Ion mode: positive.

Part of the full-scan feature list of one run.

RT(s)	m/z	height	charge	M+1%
248	579.042	1.5e5	-	-
248	578.868	1.3e5	3	84
248	692.426	1.3e5	-	-
248	578.700	1.2e5	2	94
248	581.337	1.0e5	2	43
248	690.833	9.9e4	-	-
248	569.348	9.4e4	3	141
248	859.280	9.0e4	-	-
248	583.693	8.9e4	3	97
248	590.861	8.8e4	3	80
248	571.360	8.3e4	-	-
248	859.532	8.1e4	-	-
248	587.031	2.6e5	-	-
248	700.832	2.1e5	1	66
248	587.863	2.1e5	3	70
248	699.840	2.0e5	-	-
248	586.206	1.9e5	-	-
248	586.864	1.8e5	3	153
248	700.040	1.7e5	-	-
248	701.033	1.7e5	-	-
248	584.196	1.7e5	-	-
248	691.824	1.6e5	-	-
248	700.635	1.4e5	-	-
248	586.374	1.2e5	-	-
248	586.047	1.2e5	2	80
248	587.367	1.2e5	3	162
248	577.687	1.1e5	-	-
248	701.233	1.1e5	1	59
248	700.241	1.1e5	-	-
248	585.196	1.0e5	-	-
248	699.641	9.6e4	-	-
248	576.041	9.4e4	-	-
248	583.545	9.2e4	-	-
248	582.339	8.4e4	2	51
248	870.290	8.2e4	-	-
248	594.370	3.0e5	3	60
248	595.199	2.2e5	2	36
248	594.205	2.1e5	3	119
248	593.551	1.9e5	2	38
248	593.711	1.8e5	-	-
248	708.645	1.8e5	-	-
248	709.441	1.6e5	-	-
248	591.362	1.5e5	3	96
248	702.023	1.3e5	-	-
248	590.703	1.2e5	2	61
248	710.835	1.2e5	-	-
248	595.847	9.8e4	2	63
248	701.627	9.5e4	-	-
248	710.037	9.0e4	-	-
248	591.051	8.9e4	-	-
248	709.049	8.8e4	-	-
248	708.444	8.7e4	-	-
248	592.197	8.0e4	2	76
249	601.709	3.0e5	3	56
249	709.636	1.9e5	1	68
249	718.440	1.9e5	1	58
249	717.450	1.8e5	-	-
249	601.058	1.7e5	-	-
249	600.880	1.6e5	3	73
249	709.834	1.6e5	-	-
249	609.877	1.5e5	3	86
249	609.374	1.4e5	3	120
249	717.650	1.4e5	-	-
249	595.030	1.4e5	3	118
249	727.242	1.3e5	-	-
249	600.711	1.2e5	2	99
249	718.242	1.2e5	-	-
249	612.877	1.2e5	-	-
249	596.193	1.1e5	1	60
249	598.206	1.0e5	2	96
249	598.868	1.0e5	3	81
249	717.848	9.2e4	-	-
249	710.433	9.0e4	-	-
249	599.036	8.9e4	-	-
249	718.835	8.2e4	-	-
249	609.042	2.7e5	1	61
249	608.386	1.5e5	-	-
249	727.450	1.5e5	-	-
249	726.259	1.4e5	-	-
249	726.459	1.4e5	-	-
249	718.640	1.3e5	-	-
249	609.384	1.3e5	3	131
249	608.562	1.3e5	1	54
249	599.700	1.0e5	-	-
249	719.636	1.0e5	-	-
249	605.713	9.3e4	-	-
249	620.364	8.3e4	1	64
249	610.860	8.1e4	-	-
249	727.651	8.1e4	-	-
249	265.163	7.9e4	-	-
249	221.138	7.7e4	-	-
249	616.385	2.5e5	3	75
249	617.219	2.0e5	2	38
249	615.724	1.9e5	-	-
249	608.879	1.9e5	3	139
249	608.216	1.8e5	-	-
249	606.209	1.4e5	-	-
249	736.052	1.3e5	-	-
249	613.715	1.3e5	1	58
249	617.046	1.2e5	3	129
249	736.252	1.2e5	-	-
249	612.712	1.2e5	2	57
249	613.544	1.1e5	-	-
249	735.060	1.1e5	-	-
249	608.062	9.7e4	-	-
249	610.709	9.5e4	-	-
249	607.206	9.3e4	-	-
249	728.443	9.2e4	-	-
249	617.564	9.1e4	-	-
249	736.451	9.0e4	-	-
249	735.853	8.8e4	-	-
249	617.859	7.8e4	2	77
249	620.069	7.8e4	-	-
250	623.721	3.0e5	-	-
250	623.068	1.9e5	-	-
250	615.565	1.6e5	2	54
250	624.052	1.4e5	-	-
250	622.893	1.3e5	3	84
250	744.860	1.2e5	-	-
250	735.265	1.2e5	-	-
250	745.058	1.1e5	1	63
250	620.220	1.1e5	2	92
250	615.889	1.1e5	3	176
250	743.865	1.1e5	-	-
250	744.068	1.1e5	-	-
250	620.875	9.7e4	-	-
250	621.711	8.9e4	-	-
250	621.047	8.8e4	-	-
250	624.716	1.6e5	2	39
250	630.229	1.5e5	2	51
250	630.576	1.2e5	-	-
250	622.721	1.1e5	-	-
250	753.663	1.0e5	1	54
250	752.874	1.0e5	-	-
250	752.672	9.3e4	-	-
250	753.463	8.1e4	-	-
250	630.075	7.8e4	-	-
250	631.062	1.8e5	3	59
250	638.400	1.8e5	3	71
250	639.229	1.5e5	-	-
250	638.232	1.4e5	3	108
250	637.577	1.4e5	2	48
250	637.740	1.3e5	-	-
250	630.887	1.2e5	3	179
250	631.884	1.2e5	3	77
250	753.863	9.7e4	-	-
250	761.474	8.9e4	-	-
250	550.623	8.8e4	-	-
250	635.386	8.0e4	3	103
250	634.728	7.7e4	2	61
251	645.083	1.2e5	-	-
251	644.908	8.9e4	3	96
251	762.472	8.4e4	-	-
251	646.069	8.3e4	2	118
251	771.470	8.0e4	-	-
251	645.735	1.9e5	1	62
251	653.070	1.4e5	3	67
251	652.245	1.1e5	2	52
251	652.904	1.0e5	3	147
251	652.412	9.6e4	-	-
251	653.899	9.4e4	3	80
251	556.912	8.6e4	-	-
251	771.270	7.8e4	-	-
251	568.642	1.1e5	-	-
251	660.243	9.7e4	3	112
251	659.750	9.6e4	-	-
251	568.786	9.4e4	1	44
251	659.592	9.4e4	2	56
252	667.752	1.5e5	2	44
252	574.937	9.6e4	-	-
252	668.747	9.5e4	1	33
252	575.074	9.2e4	-	-
252	660.742	8.8e4	2	125
252	667.096	7.7e4	-	-
252	574.928	9.6e4	-	-
252	675.251	9.4e4	2	50
252	675.082	8.6e4	3	73
252	581.362	8.0e4	-	-
252	581.925	7.8e4	-	-
252	587.653	8.2e4	-	-
252	682.425	7.7e4	3	85
253	593.802	7.8e4	-	-
256	246.241	1.5e5	1	14
256	435.167	1.7e5	1	17
256	187.127	1.0e5	1	10
264	261.110	1.6e5	1	11
268	125.985	1.7e5	-	-
271	214.917	1.2e6	-	-
271	84.958	1.0e6	-	-
271	186.922	2.2e5	-	-
271	232.927	1.1e5	-	-
279	158.155	1.1e5	1	9
297	290.267	1.1e5	1	14
301	214.917	1.1e6	-	-
301	84.958	9.6e5	-	-
301	186.922	2.2e5	-	-
301	232.927	9.9e4	-	-
306	242.285	2.2e5	-	-
327	459.246	8.8e5	1	19
327	475.221	2.0e5	1	18
